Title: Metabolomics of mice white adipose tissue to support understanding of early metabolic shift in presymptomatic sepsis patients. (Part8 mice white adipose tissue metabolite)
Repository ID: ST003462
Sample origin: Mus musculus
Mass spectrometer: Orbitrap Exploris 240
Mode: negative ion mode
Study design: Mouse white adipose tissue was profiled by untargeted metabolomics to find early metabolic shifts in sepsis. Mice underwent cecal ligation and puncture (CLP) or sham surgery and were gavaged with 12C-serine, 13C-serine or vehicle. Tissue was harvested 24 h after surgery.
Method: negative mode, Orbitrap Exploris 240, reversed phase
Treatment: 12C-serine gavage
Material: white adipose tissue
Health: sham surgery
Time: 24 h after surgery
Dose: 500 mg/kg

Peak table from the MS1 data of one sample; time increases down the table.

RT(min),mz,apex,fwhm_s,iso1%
9.46,554.168,3.6e4,7,-
9.46,305.871,3.6e4,10,-
9.46,214.880,3.5e4,16,-
9.46,159.947,3.2e4,5,-
9.46,535.806,2.8e4,7,-
9.46,522.776,2.8e4,7,-
9.46,215.862,2.8e4,18,-
9.46,181.907,2.7e4,9,-
9.47,410.162,1.2e5,5,-
9.47,529.147,4.7e4,5,-
9.47,263.866,3.9e4,17,-
9.47,496.790,3.8e4,23,-
9.47,321.872,3.6e4,4,-
9.47,480.793,3.0e4,8,-
9.48,256.868,4.5e4,41,-
9.48,672.780,4.2e4,31,-
9.48,455.142,3.3e4,6,-
9.48,221.843,3.1e4,28,-
9.49,666.060,6.4e4,5,-
9.49,114.949,3.6e4,13,-
9.49,147.935,3.1e4,5,-
9.49,512.118,3.0e4,7,-
9.49,602.765,3.0e4,5,-
9.49,357.922,2.8e4,16,-
9.50,544.818,4.6e4,96,-
9.50,284.878,3.6e4,7,-
9.50,149.004,3.6e4,26,-
9.50,591.762,3.0e4,11,-
9.51,219.845,4.9e4,60,-
9.51,285.853,4.7e4,7,-
9.51,132.923,3.1e4,13,-
9.51,417.850,3.1e4,6,-
9.51,146.884,2.8e4,4,-
9.52,175.962,5.1e4,18,-
9.52,538.826,3.8e4,23,-
9.52,598.780,3.6e4,19,-
9.52,488.808,3.3e4,46,-
9.52,306.908,3.2e4,9,-
9.52,744.785,3.1e4,5,-
9.53,598.854,4.3e4,16,-
9.53,180.919,3.5e4,15,-
9.53,320.834,3.2e4,29,-
9.53,166.994,3.1e4,24,-
9.55,617.358,1.2e5,4,27
9.55,238.858,4.9e4,29,-
9.55,582.881,3.7e4,7,-
9.55,302.874,3.5e4,28,-
9.55,233.890,3.5e4,53,-
9.56,591.987,5.8e4,5,-
9.57,309.174,4.0e4,7,-
9.57,678.797,3.4e4,12,-
9.57,538.801,3.3e4,14,-
9.57,518.831,3.2e4,4,-
9.57,321.889,3.1e4,7,-
9.58,398.887,2.9e4,7,-
9.59,661.384,7.2e4,4,-
9.59,186.934,3.9e4,62,-
9.59,176.949,3.3e4,6,-
9.59,192.890,3.0e4,3,-
9.60,541.824,4.4e4,60,-
9.60,756.740,3.5e4,9,-
9.60,182.902,3.3e4,31,-
9.60,576.862,3.1e4,10,-
9.61,219.951,9.9e4,24,-
9.61,241.914,5.3e4,12,-
9.61,147.947,4.6e4,58,-
9.61,83.931,4.4e4,7,-
9.61,216.870,4.4e4,6,-
9.61,390.871,3.5e4,11,-
9.61,171.947,3.3e4,16,-
9.61,136.906,3.2e4,20,-
9.61,146.884,3.0e4,8,-
9.61,305.870,3.0e4,18,-
9.61,251.914,2.8e4,4,-
9.62,705.410,4.5e4,3,-
9.62,673.743,3.5e4,35,-
9.62,162.933,3.1e4,5,-
9.62,641.777,2.8e4,7,-
9.63,102.934,7.3e4,7,-
9.63,209.919,4.4e4,7,-
9.63,410.812,4.3e4,35,-
9.63,184.890,3.7e4,11,-
9.63,288.937,3.6e4,14,-
9.63,822.727,3.4e4,3,-
9.63,117.000,3.0e4,11,-
9.63,203.074,2.7e4,5,-
9.63,472.073,2.7e4,3,-
9.64,517.780,3.6e4,33,-
9.64,290.890,3.2e4,5,-
9.64,535.806,3.1e4,7,-
9.64,256.921,3.1e4,27,-
9.64,667.704,2.9e4,8,-
9.66,101.981,4.1e4,58,-
9.66,157.863,3.5e4,21,-
9.66,319.890,3.4e4,12,-
9.66,408.843,3.1e4,9,-
9.66,275.880,3.0e4,18,-
9.66,102.957,3.0e4,4,-
9.67,266.896,4.2e4,59,-
9.67,748.724,3.5e4,16,-
9.67,778.711,3.2e4,5,-
9.68,342.854,4.2e4,24,-
9.68,285.853,3.4e4,6,-
9.69,488.778,3.8e4,7,-
9.69,519.778,3.2e4,10,-
9.70,539.826,3.6e4,24,-
9.70,579.813,3.4e4,17,-
9.70,344.864,3.3e4,12,-
9.70,728.811,3.1e4,6,-
9.71,219.950,8.3e4,10,-
9.71,616.767,3.9e4,18,-
9.71,223.951,3.7e4,26,-
9.71,452.923,3.6e4,22,-
9.71,181.907,3.4e4,20,-
9.71,173.876,3.3e4,16,-
9.71,124.891,3.2e4,31,-
9.72,417.850,3.8e4,16,-
9.72,690.750,3.8e4,32,-
9.72,204.974,3.5e4,14,-
9.72,324.908,3.4e4,24,-
9.72,744.785,3.3e4,6,-
9.72,318.872,3.2e4,5,-
9.72,131.944,3.0e4,7,-
9.72,357.922,2.7e4,5,-
9.73,294.954,5.3e4,93,-
9.73,426.829,4.3e4,28,-
9.73,261.900,3.0e4,20,-
9.74,102.934,7.4e4,7,-
9.74,184.890,5.3e4,5,-
9.74,669.750,4.4e4,37,-
9.74,100.953,3.8e4,25,-
9.74,483.792,3.8e4,22,-
9.74,347.841,3.4e4,6,-
9.74,343.893,3.2e4,13,-
9.75,330.827,3.4e4,14,-
9.78,209.919,4.3e4,16,-
9.78,515.823,3.5e4,17,-
9.78,403.850,3.4e4,9,-
9.78,132.923,3.3e4,20,-
9.78,327.906,3.2e4,24,-
9.78,790.697,3.1e4,4,-
9.79,210.867,6.0e4,145,-
9.79,270.971,5.0e4,129,-
9.79,218.952,3.5e4,8,-
9.79,522.776,3.3e4,9,-
9.80,260.917,4.8e4,45,-
9.80,256.921,4.0e4,11,-
9.80,248.922,3.9e4,44,-
9.80,202.929,3.2e4,6,-
9.81,306.908,2.7e4,8,-
9.82,216.870,3.4e4,13,-
9.82,256.868,3.2e4,14,-
9.82,488.780,3.1e4,9,-
9.82,123.911,2.9e4,6,-
9.82,582.881,2.9e4,12,-
9.82,451.808,2.9e4,11,-
9.82,369.877,2.7e4,3,-
9.83,263.866,4.5e4,13,-
9.83,203.074,3.1e4,4,-
9.84,617.767,4.1e4,10,-
9.84,654.806,3.9e4,31,-
9.84,621.767,3.1e4,3,-
9.84,328.891,2.9e4,10,-
9.85,530.792,5.3e4,69,-
9.85,353.213,4.8e4,3,-
9.85,450.841,4.0e4,10,-
9.85,507.876,3.6e4,26,-
9.85,176.949,3.2e4,8,-
9.86,204.897,4.2e4,26,-
9.87,294.880,5.1e4,39,-
9.87,489.825,4.6e4,226,-
9.87,556.720,4.3e4,63,-
9.87,271.874,3.6e4,20,-
9.87,297.925,3.5e4,10,-
9.87,159.008,3.1e4,9,-
9.87,208.922,3.1e4,5,-
9.87,94.917,3.0e4,7,-
9.87,321.872,3.0e4,12,-
9.87,204.974,2.7e4,5,-
9.88,219.951,1.0e5,10,-
9.88,278.890,5.3e4,104,-
9.88,146.884,4.1e4,9,-
9.88,285.853,3.2e4,6,-
9.88,408.843,3.0e4,5,-
9.88,309.174,2.7e4,5,-
9.90,365.884,3.9e4,18,-
9.90,394.817,3.6e4,7,-
9.91,199.887,5.3e4,72,-
9.91,188.888,4.2e4,87,-
9.91,535.807,4.1e4,8,-
9.91,214.880,3.4e4,22,-
9.91,748.724,3.3e4,7,-
9.91,594.838,3.2e4,11,-
9.91,195.854,2.9e4,5,-
9.92,464.803,5.1e4,206,-
9.92,390.872,4.7e4,29,-
9.92,263.866,4.2e4,48,-
9.92,357.922,3.8e4,41,-
9.93,219.950,8.8e4,6,-
9.93,557.870,3.0e4,4,-
